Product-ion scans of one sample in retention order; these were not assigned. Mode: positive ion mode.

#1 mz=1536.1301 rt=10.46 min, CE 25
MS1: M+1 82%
MZ | 86.0968 | 184.0729 | 760.5834
Height | 0.035 | 1.000 | 0.192

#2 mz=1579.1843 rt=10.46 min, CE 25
MZ | 86.0968 | 184.0730 | 185.0766 | 760.5834 | 761.5871 | 818.6045 | 819.6079
Height | 0.037 | 1.000 | 0.059 | 0.060 | 0.052 | 0.055 | 0.062

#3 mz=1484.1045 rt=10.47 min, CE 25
MZ | 184.0729 | 734.5679 | 760.5838
Height | 1.000 | 0.049 | 0.224

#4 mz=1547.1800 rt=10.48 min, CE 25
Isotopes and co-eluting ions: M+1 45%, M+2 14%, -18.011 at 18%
MZ | 86.0968 | 184.0728 | 185.0765 | 760.5839 | 761.5870 | 786.5989 | 787.6029 | 1547.1798
Height | 0.037 | 1.000 | 0.063 | 0.059 | 0.055 | 0.056 | 0.059 | 0.036

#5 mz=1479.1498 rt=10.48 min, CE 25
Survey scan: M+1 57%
MZ | 86.0968 | 184.0729 | 185.0765 | 718.5731 | 719.5764 | 760.5840 | 761.5867 | 1479.1526
Height | 0.032 | 1.000 | 0.069 | 0.081 | 0.076 | 0.041 | 0.044 | 0.044

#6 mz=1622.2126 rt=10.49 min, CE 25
MZ | 86.0968 | 184.0728 | 760.5835 | 862.6296
Height | 0.039 | 1.000 | 0.102 | 0.103

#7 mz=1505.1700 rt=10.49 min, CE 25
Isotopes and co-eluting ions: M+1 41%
MZ | 86.0968 | 184.0729 | 185.0765 | 744.5883 | 745.5919 | 760.5837 | 761.5872 | 1505.1677
Height | 0.034 | 1.000 | 0.070 | 0.077 | 0.077 | 0.046 | 0.043 | 0.046

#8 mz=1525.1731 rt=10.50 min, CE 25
MZ | 86.0968 | 184.0729 | 185.0764 | 186.0775 | 187.0807 | 761.5870 | 762.5901 | 763.5928 | 764.5956 | 1525.1763
Height | 0.041 | 1.000 | 0.269 | 0.176 | 0.030 | 0.058 | 0.097 | 0.097 | 0.057 | 0.055

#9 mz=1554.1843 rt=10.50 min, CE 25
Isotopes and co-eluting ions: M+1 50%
MZ | 86.0968 | 184.0729 | 760.5837 | 794.6042 | 1554.1825
Height | 0.037 | 1.000 | 0.089 | 0.112 | 0.034

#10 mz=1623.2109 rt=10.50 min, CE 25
MZ | 86.0968 | 184.0729 | 185.0766 | 760.5842 | 761.5867 | 862.6303 | 863.6333 | 1623.2098
Height | 0.037 | 1.000 | 0.061 | 0.063 | 0.055 | 0.057 | 0.064 | 0.032

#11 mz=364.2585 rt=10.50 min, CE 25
MZ | 266.2836 | 364.2601
Height | 0.935 | 1.000

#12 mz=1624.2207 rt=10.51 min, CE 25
MZ | 86.0968 | 184.0729 | 185.0765 | 760.5835 | 761.5864 | 863.6331 | 864.6382 | 1624.2168
Height | 0.036 | 1.000 | 0.109 | 0.041 | 0.058 | 0.056 | 0.036 | 0.035

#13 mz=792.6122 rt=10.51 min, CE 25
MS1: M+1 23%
MZ | 86.0968 | 184.0729 | 792.6070
Height | 0.039 | 1.000 | 0.039

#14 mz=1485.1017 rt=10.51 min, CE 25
MZ | 184.0730 | 185.0763 | 760.5835 | 761.5869
Height | 1.000 | 0.066 | 0.132 | 0.131

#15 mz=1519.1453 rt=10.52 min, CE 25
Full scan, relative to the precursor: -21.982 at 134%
MZ | 86.0968 | 184.0728 | 760.5833
Height | 0.037 | 1.000 | 0.213

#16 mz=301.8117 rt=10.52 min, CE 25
MZ | 201.7681 | 226.2031 | 239.1988 | 249.1849 | 256.2644 | 267.1946 | 284.0670
Height | 0.484 | 0.571 | 0.633 | 0.540 | 0.613 | 1.000 | 0.492

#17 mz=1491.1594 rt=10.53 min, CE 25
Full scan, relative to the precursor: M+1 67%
MZ | 86.0968 | 184.0728 | 185.0764 | 730.5728 | 731.5829 | 760.5833 | 761.5867 | 1491.1604
Height | 0.033 | 1.000 | 0.045 | 0.039 | 0.053 | 0.076 | 0.046 | 0.031

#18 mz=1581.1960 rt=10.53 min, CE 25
MZ | 86.0968 | 184.0729 | 185.0765 | 760.5836 | 761.5867 | 820.6199 | 821.6230 | 1581.1979
Height | 0.038 | 1.000 | 0.065 | 0.037 | 0.035 | 0.064 | 0.073 | 0.032

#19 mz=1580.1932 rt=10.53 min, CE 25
MZ | 86.0968 | 184.0729 | 760.5836 | 820.6194
Height | 0.036 | 1.000 | 0.065 | 0.117

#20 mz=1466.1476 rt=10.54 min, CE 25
MZ | 86.0968 | 184.0728 | 706.5730 | 760.5834 | 1466.1489
Height | 0.030 | 1.000 | 0.157 | 0.087 | 0.048

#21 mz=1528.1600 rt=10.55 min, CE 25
MZ | 86.0968 | 184.0729 | 760.5835 | 768.5884 | 1528.1625
Height | 0.036 | 1.000 | 0.118 | 0.099 | 0.031

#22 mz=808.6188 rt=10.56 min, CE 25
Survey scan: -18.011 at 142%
MZ | 86.0968 | 146.9814 | 184.0728 | 185.0764 | 603.5331 | 625.5151 | 749.5076
Height | 0.132 | 0.316 | 1.000 | 0.054 | 0.106 | 0.316 | 0.187

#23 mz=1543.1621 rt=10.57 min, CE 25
MZ | 86.0968 | 146.9815 | 184.0729 | 185.0764 | 198.0885 | 577.5172 | 578.5218 | 599.4996 | 600.5030 | 723.4922 | 724.4954 | 760.5831 | 782.5660 | 783.5685 | 786.5992 | 1543.1619
Height | 0.112 | 0.188 | 1.000 | 0.056 | 0.043 | 0.048 | 0.036 | 0.150 | 0.120 | 0.129 | 0.109 | 0.032 | 0.300 | 0.314 | 0.031 | 0.070

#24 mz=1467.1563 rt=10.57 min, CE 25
MZ | 86.0968 | 184.0728 | 185.0765 | 706.5731 | 707.5760 | 760.5837 | 761.5864 | 1467.1516
Height | 0.030 | 1.000 | 0.069 | 0.084 | 0.080 | 0.049 | 0.050 | 0.051

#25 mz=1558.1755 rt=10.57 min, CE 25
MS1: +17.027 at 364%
MZ | 86.0968 | 184.0729 | 185.0765 | 760.5837 | 798.6005 | 1558.1819
Height | 0.043 | 1.000 | 0.045 | 0.070 | 0.068 | 0.038

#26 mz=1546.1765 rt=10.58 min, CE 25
MZ | 86.0968 | 184.0728 | 760.5837 | 786.5989
Height | 0.037 | 1.000 | 0.099 | 0.099

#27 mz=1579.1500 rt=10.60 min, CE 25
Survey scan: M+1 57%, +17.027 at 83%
MZ | 184.0729 | 185.0765 | 786.5989 | 787.6026
Height | 1.000 | 0.069 | 0.120 | 0.120

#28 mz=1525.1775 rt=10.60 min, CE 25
MZ | 86.0968 | 184.0729 | 185.0765 | 186.0774 | 761.5873 | 762.5901 | 763.5923 | 764.5962 | 1525.1741
Height | 0.040 | 1.000 | 0.252 | 0.163 | 0.061 | 0.095 | 0.093 | 0.056 | 0.060

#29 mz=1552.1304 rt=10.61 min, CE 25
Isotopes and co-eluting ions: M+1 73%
MZ | 184.0728 | 185.0764 | 760.5833
Height | 1.000 | 0.036 | 0.223

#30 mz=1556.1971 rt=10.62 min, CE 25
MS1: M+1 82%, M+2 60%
MZ | 86.0968 | 184.0729 | 185.0765 | 770.6041 | 786.5991
Height | 0.036 | 1.000 | 0.039 | 0.097 | 0.056

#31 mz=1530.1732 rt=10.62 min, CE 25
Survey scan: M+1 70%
MZ | 86.0968 | 184.0729 | 744.5887 | 760.5837 | 770.6041 | 1530.1802
Height | 0.036 | 1.000 | 0.036 | 0.055 | 0.096 | 0.034

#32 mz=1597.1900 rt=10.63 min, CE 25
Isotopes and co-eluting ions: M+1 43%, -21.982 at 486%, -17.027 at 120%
MZ | 86.0968 | 184.0728 | 185.0765 | 786.5992 | 787.6030 | 810.5986 | 811.6021 | 1597.1949
Height | 0.041 | 1.000 | 0.062 | 0.047 | 0.048 | 0.048 | 0.049 | 0.032

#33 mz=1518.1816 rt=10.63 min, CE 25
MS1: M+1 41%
MZ | 86.0968 | 184.0728 | 732.5881 | 786.5987 | 1518.1785
Height | 0.034 | 1.000 | 0.132 | 0.079 | 0.036

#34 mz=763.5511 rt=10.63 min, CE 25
MZ | 86.0968 | 184.0729 | 185.0764 | 186.0774 | 187.0809
Height | 0.040 | 1.000 | 0.366 | 0.270 | 0.031

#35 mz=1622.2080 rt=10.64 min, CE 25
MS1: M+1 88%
MZ | 86.0968 | 184.0728 | 786.5986 | 836.6140
Height | 0.040 | 1.000 | 0.103 | 0.108

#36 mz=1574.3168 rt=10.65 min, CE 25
MZ | 86.0969 | 124.9999 | 184.0726 | 185.0764 | 786.6002 | 787.6034 | 788.6068
Height | 0.072 | 0.031 | 1.000 | 0.120 | 0.045 | 0.079 | 0.044

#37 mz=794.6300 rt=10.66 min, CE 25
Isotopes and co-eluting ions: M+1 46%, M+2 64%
MZ | 86.0968 | 184.0729 | 653.5411 | 794.6202
Height | 0.032 | 1.000 | 0.066 | 0.051

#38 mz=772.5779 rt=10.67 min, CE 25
MZ | 86.0968 | 184.0729 | 185.0765 | 186.0775
Height | 0.033 | 1.000 | 0.141 | 0.056

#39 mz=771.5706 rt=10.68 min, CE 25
MZ | 86.0967 | 184.0728 | 185.0764
Height | 0.035 | 1.000 | 0.134

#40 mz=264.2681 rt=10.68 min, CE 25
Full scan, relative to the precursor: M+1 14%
MZ | 82.0656 | 264.2679
Height | 0.014 | 1.000

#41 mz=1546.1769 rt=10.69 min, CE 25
MZ | 86.0968 | 184.0728 | 760.5834 | 786.5986 | 1546.1766
Height | 0.035 | 1.000 | 0.108 | 0.107 | 0.032

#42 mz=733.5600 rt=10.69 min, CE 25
MZ | 184.0729 | 185.0765
Height | 1.000 | 0.145

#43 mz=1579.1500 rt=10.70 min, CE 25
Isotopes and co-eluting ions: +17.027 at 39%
MZ | 86.0968 | 184.0729 | 185.0765 | 786.5990 | 787.6025
Height | 0.040 | 1.000 | 0.065 | 0.086 | 0.078

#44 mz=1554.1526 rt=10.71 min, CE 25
MZ | 86.0968 | 184.0728 | 760.5836 | 786.5986 | 794.6170
Height | 0.034 | 1.000 | 0.047 | 0.102 | 0.053

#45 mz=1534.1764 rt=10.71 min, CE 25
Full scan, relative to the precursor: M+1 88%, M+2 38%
MZ | 86.0968 | 184.0728 | 748.5836 | 786.5986 | 1534.1753
Height | 0.035 | 1.000 | 0.113 | 0.115 | 0.039

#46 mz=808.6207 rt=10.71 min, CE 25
MZ | 86.0968 | 146.9814 | 184.0729 | 467.2500 | 603.5332 | 625.5151 | 749.5074
Height | 0.217 | 0.638 | 1.000 | 0.036 | 0.209 | 0.628 | 0.422

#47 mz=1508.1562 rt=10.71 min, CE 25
MZ | 86.0968 | 184.0728 | 748.5835 | 760.5836 | 1508.1597
Height | 0.034 | 1.000 | 0.114 | 0.115 | 0.049

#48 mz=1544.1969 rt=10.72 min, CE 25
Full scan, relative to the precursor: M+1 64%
MZ | 86.0968 | 184.0729 | 758.6031 | 786.5988 | 1544.1909
Height | 0.037 | 1.000 | 0.090 | 0.060 | 0.031

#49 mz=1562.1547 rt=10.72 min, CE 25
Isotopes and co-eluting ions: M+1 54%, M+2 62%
MZ | 86.0968 | 184.0729 | 185.0765 | 786.5990
Height | 0.032 | 1.000 | 0.049 | 0.148

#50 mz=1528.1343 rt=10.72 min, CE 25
MZ | 86.0968 | 184.0729 | 760.5842 | 786.5992
Height | 0.031 | 1.000 | 0.075 | 0.062

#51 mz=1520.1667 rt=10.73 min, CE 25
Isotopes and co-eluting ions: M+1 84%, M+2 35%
MZ | 86.0968 | 184.0728 | 185.0764 | 760.5835 | 1520.1663
Height | 0.032 | 1.000 | 0.037 | 0.162 | 0.046

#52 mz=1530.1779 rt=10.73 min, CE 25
MZ | 86.0968 | 184.0729 | 744.5887 | 760.5837 | 770.6027 | 786.5991 | 1530.1801
Height | 0.035 | 1.000 | 0.071 | 0.034 | 0.053 | 0.042 | 0.036

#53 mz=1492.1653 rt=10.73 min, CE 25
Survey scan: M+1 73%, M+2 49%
MZ | 86.0968 | 184.0729 | 732.5881 | 760.5837 | 1492.1641
Height | 0.032 | 1.000 | 0.113 | 0.071 | 0.039

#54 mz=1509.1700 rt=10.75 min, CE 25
MZ | 86.0968 | 184.0729 | 185.0765 | 748.5839 | 749.5873 | 760.5839 | 761.5868 | 1509.1633
Height | 0.032 | 1.000 | 0.069 | 0.064 | 0.063 | 0.065 | 0.066 | 0.052

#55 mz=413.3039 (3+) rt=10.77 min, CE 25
MZ | 79.0547 | 81.0703 | 91.0545 | 93.0702 | 95.0858 | 105.0701 | 107.0857 | 109.1014 | 117.0697 | 119.0855 | 121.1012 | 131.0854 | 133.1012 | 145.1010 | 147.1165 | 159.1162 | 171.1164 | 413.3037
Height | 0.143 | 0.161 | 0.172 | 0.210 | 0.186 | 0.103 | 0.116 | 0.073 | 0.094 | 0.162 | 0.126 | 0.133 | 0.112 | 0.083 | 0.069 | 0.068 | 0.068 | 1.000

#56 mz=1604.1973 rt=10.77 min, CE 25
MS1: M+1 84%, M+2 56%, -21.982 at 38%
MZ | 86.0968 | 184.0728 | 786.5986 | 818.6041
Height | 0.041 | 1.000 | 0.108 | 0.114

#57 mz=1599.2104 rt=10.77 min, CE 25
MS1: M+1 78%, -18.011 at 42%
MZ | 86.0968 | 184.0728 | 185.0765 | 786.5990 | 787.6029 | 812.6146 | 813.6182 | 1599.2107
Height | 0.040 | 1.000 | 0.062 | 0.063 | 0.062 | 0.061 | 0.064 | 0.038

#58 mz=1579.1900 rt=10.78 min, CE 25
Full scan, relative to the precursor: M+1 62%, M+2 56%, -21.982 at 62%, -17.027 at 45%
MZ | 86.0968 | 184.0729 | 185.0765 | 760.5841 | 761.5869 | 818.6044 | 819.6074
Height | 0.040 | 1.000 | 0.061 | 0.058 | 0.050 | 0.052 | 0.062

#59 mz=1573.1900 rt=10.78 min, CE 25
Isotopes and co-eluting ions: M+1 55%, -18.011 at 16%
MZ | 86.0968 | 184.0728 | 185.0764 | 786.5989 | 787.6027 | 1573.1954
Height | 0.039 | 1.000 | 0.064 | 0.102 | 0.103 | 0.035

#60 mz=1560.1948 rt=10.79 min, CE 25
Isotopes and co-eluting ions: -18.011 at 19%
MZ | 86.0968 | 184.0728 | 748.5839 | 774.5991 | 786.5988 | 812.6144 | 1560.1914
Height | 0.037 | 1.000 | 0.035 | 0.086 | 0.090 | 0.035 | 0.042

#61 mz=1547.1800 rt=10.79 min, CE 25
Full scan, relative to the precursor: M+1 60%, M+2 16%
MZ | 86.0968 | 184.0727 | 185.0764 | 760.5839 | 761.5869 | 786.5989 | 787.6025
Height | 0.037 | 1.000 | 0.065 | 0.054 | 0.054 | 0.053 | 0.054

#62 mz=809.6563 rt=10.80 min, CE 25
MZ | 86.0968 | 146.9815 | 184.0729 | 185.0764 | 604.5375 | 626.5186 | 750.5107
Height | 0.066 | 0.121 | 1.000 | 0.061 | 0.036 | 0.124 | 0.082

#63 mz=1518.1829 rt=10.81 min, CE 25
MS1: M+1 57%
MZ | 86.0968 | 184.0729 | 732.5873 | 786.5990 | 1518.1761
Height | 0.034 | 1.000 | 0.061 | 0.043 | 0.040

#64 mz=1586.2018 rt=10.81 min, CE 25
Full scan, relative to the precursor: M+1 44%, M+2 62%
MZ | 86.0968 | 184.0729 | 774.5991 | 812.6144 | 1586.2043
Height | 0.041 | 1.000 | 0.088 | 0.091 | 0.036

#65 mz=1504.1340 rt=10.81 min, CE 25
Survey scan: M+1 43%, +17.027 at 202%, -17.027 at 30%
MZ | 184.0728 | 718.5728 | 786.5988
Height | 1.000 | 0.045 | 0.151

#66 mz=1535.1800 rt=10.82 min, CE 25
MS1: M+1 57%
MZ | 86.0968 | 184.0729 | 185.0765 | 748.5839 | 749.5872 | 786.5988 | 787.6027 | 1535.1794
Height | 0.034 | 1.000 | 0.065 | 0.043 | 0.040 | 0.039 | 0.044 | 0.051

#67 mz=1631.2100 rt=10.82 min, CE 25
MZ | 86.0968 | 184.0729 | 185.0765 | 812.6144 | 813.6185 | 818.6044 | 819.6075
Height | 0.041 | 1.000 | 0.058 | 0.051 | 0.048 | 0.049 | 0.053

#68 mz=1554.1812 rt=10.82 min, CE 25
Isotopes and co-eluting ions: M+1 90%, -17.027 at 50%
MZ | 86.0968 | 184.0728 | 768.5886 | 786.5986
Height | 0.037 | 1.000 | 0.086 | 0.093

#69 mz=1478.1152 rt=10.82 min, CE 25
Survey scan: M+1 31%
MZ | 184.0729 | 718.5731 | 760.5835
Height | 1.000 | 0.041 | 0.185

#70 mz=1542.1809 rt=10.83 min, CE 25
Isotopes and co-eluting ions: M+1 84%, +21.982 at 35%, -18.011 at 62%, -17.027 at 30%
MZ | 86.0968 | 184.0729 | 768.5890 | 774.5991 | 1542.1788
Height | 0.037 | 1.000 | 0.064 | 0.071 | 0.033

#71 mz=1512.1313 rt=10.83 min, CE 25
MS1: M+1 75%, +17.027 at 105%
MZ | 184.0728 | 185.0764 | 786.5988
Height | 1.000 | 0.049 | 0.100

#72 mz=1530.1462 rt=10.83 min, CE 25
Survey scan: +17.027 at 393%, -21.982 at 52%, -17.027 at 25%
MZ | 86.0968 | 184.0729 | 185.0765 | 770.5998 | 786.5992 | 812.6152
Height | 0.032 | 1.000 | 0.038 | 0.035 | 0.034 | 0.065

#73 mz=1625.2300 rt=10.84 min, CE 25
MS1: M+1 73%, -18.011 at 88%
MZ | 86.0968 | 184.0729 | 185.0765 | 812.6145 | 813.6178 | 1625.2227
Height | 0.037 | 1.000 | 0.065 | 0.112 | 0.111 | 0.034

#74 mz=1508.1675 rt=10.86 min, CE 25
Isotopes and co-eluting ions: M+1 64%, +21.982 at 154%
MZ | 86.0968 | 184.0729 | 185.0765 | 577.5178 | 748.5838 | 760.5835 | 1508.1641
Height | 0.033 | 1.000 | 0.036 | 0.171 | 0.083 | 0.086 | 0.045

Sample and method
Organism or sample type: Homo sapiens
MS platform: ABI Sciex 6600 TripleTOF
Study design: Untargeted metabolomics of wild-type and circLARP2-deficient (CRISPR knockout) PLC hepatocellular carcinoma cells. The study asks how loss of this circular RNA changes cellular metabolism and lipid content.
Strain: PLC/PRF/5 (PLC) hepatocellular carcinoma cell line
Genotype: circLARP2 knockout
Material: Cultured cells
Sample: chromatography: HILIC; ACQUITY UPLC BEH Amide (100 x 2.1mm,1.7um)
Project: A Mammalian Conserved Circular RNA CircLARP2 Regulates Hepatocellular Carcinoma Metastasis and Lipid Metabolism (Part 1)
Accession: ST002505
